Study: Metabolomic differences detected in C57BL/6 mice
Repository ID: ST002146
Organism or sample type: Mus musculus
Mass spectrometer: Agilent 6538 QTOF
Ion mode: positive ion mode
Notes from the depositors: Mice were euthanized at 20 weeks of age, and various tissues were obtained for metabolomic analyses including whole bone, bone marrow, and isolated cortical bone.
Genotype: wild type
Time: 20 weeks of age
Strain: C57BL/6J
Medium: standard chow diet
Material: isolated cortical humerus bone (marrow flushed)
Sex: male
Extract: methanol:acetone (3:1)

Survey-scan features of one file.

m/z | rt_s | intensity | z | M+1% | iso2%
1092.715 | 1413 | 1.3e3 | - | - | -
338.958 | 1413 | 1.2e3 | - | - | -
1110.775 | 1414 | 3.5e3 | - | - | -
254.244 | 1414 | 2.2e3 | - | - | -
991.789 | 1414 | 2.1e3 | - | - | -
282.277 | 1414 | 1.7e3 | - | - | -
190.155 | 1414 | 1.2e3 | - | - | -
734.802 | 1415 | 1.6e3 | - | - | -
1194.744 | 1415 | 1.2e3 | - | - | -
1178.760 | 1417 | 2.7e3 | - | - | -
228.954 | 1417 | 1.7e3 | - | - | -
369.258 | 1417 | 1.6e3 | - | - | -
609.871 | 1417 | 1.5e3 | - | - | -
305.154 | 1418 | 6.3e3 | 1 | 21 | -
231.053 | 1418 | 2.2e3 | - | - | -
269.985 | 1418 | 2.0e3 | - | - | -
1084.776 | 1418 | 1.7e3 | - | - | -
132.075 | 1418 | 1.4e3 | - | - | -
596.894 | 1418 | 1.4e3 | - | - | -
161.013 | 1419 | 2.4e3 | - | - | -
282.271 | 1419 | 1.9e3 | - | - | -
204.058 | 1419 | 1.6e3 | - | - | -
1101.756 | 1419 | 1.4e3 | - | - | -
217.103 | 1421 | 7.7e3 | - | - | -
761.829 | 1422 | 1.5e3 | - | - | -
829.814 | 1422 | 1.4e3 | - | - | -
666.822 | 1424 | 2.5e3 | - | - | -
399.305 | 1424 | 1.3e3 | - | - | -
434.939 | 1424 | 1.3e3 | - | - | -
203.061 | 1425 | 1.6e3 | - | - | -
121.964 | 1425 | 1.3e3 | - | - | -
165.009 | 1425 | 1.3e3 | - | - | -
104.958 | 1426 | 3.4e3 | - | - | -
126.969 | 1426 | 2.2e3 | - | - | -
311.002 | 1426 | 2.0e3 | - | - | -
354.892 | 1426 | 1.9e3 | - | - | -
215.119 | 1426 | 1.6e3 | - | - | -
116.102 | 1428 | 2.7e3 | - | - | -
252.965 | 1428 | 2.0e3 | - | - | -
333.150 | 1428 | 1.5e3 | - | - | -
708.800 | 1428 | 1.4e3 | - | - | -
1382.720 | 1428 | 1.4e3 | - | - | -
269.991 | 1429 | 2.3e3 | - | - | -
238.949 | 1429 | 1.3e3 | - | - | -
200.945 | 1430 | 8.3e3 | - | - | -
139.121 | 1430 | 4.9e3 | - | - | -
369.252 | 1430 | 1.4e3 | - | - | -
353.047 | 1430 | 1.3e3 | - | - | -
814.864 | 1432 | 1.7e3 | - | - | -
259.114 | 1432 | 1.5e3 | - | - | -
295.936 | 1432 | 1.3e3 | - | - | -
868.836 | 1432 | 1.3e3 | - | - | -
437.183 | 1433 | 2.8e3 | - | - | -
734.793 | 1433 | 1.5e3 | - | - | -
303.135 | 1433 | 1.3e3 | - | - | -
540.887 | 1434 | 5.7e3 | - | - | -
149.110 | 1434 | 1.6e3 | - | - | -
1169.741 | 1434 | 1.2e3 | - | - | -
217.103 | 1436 | 8.4e3 | - | - | -
282.277 | 1436 | 1.8e3 | - | - | -
126.089 | 1436 | 1.6e3 | - | - | -
267.113 | 1436 | 1.5e3 | - | - | -
800.857 | 1436 | 1.2e3 | - | - | -
166.133 | 1437 | 3.8e3 | - | - | -
830.796 | 1437 | 1.5e3 | - | - | -
158.013 | 1437 | 1.4e3 | - | - | -
540.878 | 1439 | 5.1e3 | - | - | -
231.053 | 1439 | 3.1e3 | - | - | -
447.894 | 1439 | 2.3e3 | - | - | -
641.825 | 1439 | 1.3e3 | - | - | -
367.030 | 1439 | 1.2e3 | - | - | -
200.950 | 1440 | 6.0e3 | - | - | -
406.944 | 1441 | 1.7e3 | - | - | -
530.847 | 1441 | 1.5e3 | - | - | -
273.160 | 1443 | 1.6e3 | - | - | -
355.279 | 1443 | 1.6e3 | - | - | -
598.842 | 1443 | 1.5e3 | - | - | -
556.848 | 1444 | 4.0e3 | - | - | -
368.417 | 1444 | 1.7e3 | - | - | -
174.010 | 1444 | 1.3e3 | - | - | -
116.106 | 1445 | 2.2e3 | - | - | -
404.912 | 1447 | 3.8e3 | - | - | -
437.183 | 1447 | 2.2e3 | - | - | -
802.788 | 1447 | 1.6e3 | - | - | -
315.187 | 1447 | 1.6e3 | - | - | -
354.886 | 1448 | 1.8e3 | - | - | -
198.993 | 1448 | 1.4e3 | - | - | -
570.911 | 1448 | 1.3e3 | - | - | -
240.171 | 1449 | 1.6e3 | - | - | -
420.875 | 1451 | 4.4e3 | - | - | -
282.271 | 1451 | 2.1e3 | - | - | -
149.110 | 1451 | 1.4e3 | - | - | -
446.886 | 1451 | 1.4e3 | - | - | -
706.885 | 1451 | 1.2e3 | - | - | -
267.113 | 1452 | 1.5e3 | - | - | -
666.813 | 1452 | 1.4e3 | - | - | -
499.894 | 1452 | 1.4e3 | - | - | -
177.010 | 1452 | 1.3e3 | - | - | -
274.058 | 1454 | 1.9e3 | - | - | -
761.820 | 1454 | 1.4e3 | - | - | -
365.127 | 1454 | 1.2e3 | - | - | -
378.897 | 1454 | 1.2e3 | - | - | -
829.804 | 1455 | 1.3e3 | - | - | -
336.918 | 1456 | 3.7e3 | - | - | -
610.910 | 1456 | 1.6e3 | - | - | -
499.046 | 1456 | 1.3e3 | - | - | -
241.039 | 1456 | 1.3e3 | - | - | -
369.258 | 1458 | 1.6e3 | - | - | -
399.305 | 1458 | 1.3e3 | - | - | -
291.110 | 1459 | 1.5e3 | - | - | -
333.144 | 1459 | 1.4e3 | - | - | -
355.141 | 1459 | 1.2e3 | - | - | -
703.855 | 1460 | 1.6e3 | - | - | -
116.102 | 1462 | 2.4e3 | - | - | -
638.894 | 1462 | 1.3e3 | - | - | -
259.108 | 1463 | 1.5e3 | - | - | -
650.843 | 1464 | 1.3e3 | - | - | -
556.848 | 1466 | 3.5e3 | - | - | -
163.125 | 1466 | 1.7e3 | - | - | -
413.261 | 1466 | 1.4e3 | - | - | -
718.835 | 1466 | 1.4e3 | - | - | -
144.137 | 1469 | 1.3e3 | - | - | -
336.918 | 1470 | 2.9e3 | - | - | -
166.133 | 1470 | 2.5e3 | - | - | -
447.894 | 1470 | 2.1e3 | - | - | -
163.130 | 1470 | 1.7e3 | - | - | -
392.930 | 1470 | 1.4e3 | - | - | -
291.116 | 1471 | 1.8e3 | - | - | -
273.160 | 1471 | 1.3e3 | - | - | -
228.949 | 1471 | 1.3e3 | - | - | -
582.856 | 1471 | 1.3e3 | - | - | -
303.141 | 1471 | 1.3e3 | - | - | -
746.881 | 1471 | 1.2e3 | - | - | -
610.902 | 1473 | 1.7e3 | - | - | -
200.945 | 1475 | 4.3e3 | - | - | -
213.139 | 1475 | 2.1e3 | - | - | -
228.954 | 1475 | 1.3e3 | - | - | -
437.190 | 1477 | 1.5e3 | - | - | -
240.171 | 1478 | 1.7e3 | - | - | -
296.002 | 1478 | 1.2e3 | - | - | -
666.813 | 1479 | 1.5e3 | - | - | -
169.163 | 1479 | 1.2e3 | - | - | -
291.110 | 1481 | 2.6e3 | - | - | -
404.912 | 1481 | 2.6e3 | - | - | -
104.958 | 1482 | 2.9e3 | - | - | -
355.279 | 1484 | 1.6e3 | - | - | -
369.258 | 1484 | 1.5e3 | - | - | -
367.030 | 1486 | 1.2e3 | - | - | -
132.075 | 1489 | 1.4e3 | - | - | -
610.902 | 1492 | 1.6e3 | - | - | -
149.110 | 1494 | 1.6e3 | - | - | -
